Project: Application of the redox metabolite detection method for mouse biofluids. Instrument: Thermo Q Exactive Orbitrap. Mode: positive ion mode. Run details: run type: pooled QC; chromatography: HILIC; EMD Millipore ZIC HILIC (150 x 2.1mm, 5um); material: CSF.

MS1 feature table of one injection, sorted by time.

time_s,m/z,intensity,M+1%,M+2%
1140,166.086,1.5e4,-,-
1140,363.897,1.4e4,-,-
1141,116.107,2.8e4,-,-
1141,158.117,2.6e4,-,-
1141,326.146,2.0e4,-,-
1141,184.133,1.8e4,-,-
1141,219.971,1.5e4,-,-
1141,112.076,1.3e4,-,-
1143,214.939,2.3e4,-,-
1143,340.267,1.4e4,-,-
1144,462.856,1.8e4,-,-
1144,190.050,1.7e4,-,-
1144,117.070,1.6e4,-,-
1144,215.127,1.4e4,-,-
1146,195.983,3.3e4,-,-
1146,156.149,1.3e4,-,-
1147,344.887,2.8e4,-,-
1147,422.838,2.2e4,-,-
1147,247.226,1.9e4,-,-
1147,125.037,1.5e4,-,-
1147,137.132,1.5e4,-,-
1147,108.081,1.2e4,-,-
1149,252.159,1.6e4,-,-
1149,109.065,1.5e4,-,-
1150,124.097,2.1e4,-,-
1150,240.918,1.4e4,-,-
1152,406.887,1.8e4,-,-
1152,284.221,1.5e4,-,-
1153,266.914,2.4e4,-,-
1153,466.827,2.2e4,-,-
1153,155.047,1.8e4,-,-
1153,204.123,1.4e4,-,-
1155,128.948,3.2e4,-,-
1155,384.879,3.1e4,-,-
1155,760.218,2.1e4,-,-
1155,201.112,1.6e4,-,-
1156,450.850,3.1e4,-,-
1156,143.154,2.1e4,-,-
1156,293.174,2.0e4,-,-
1156,472.832,2.0e4,-,-
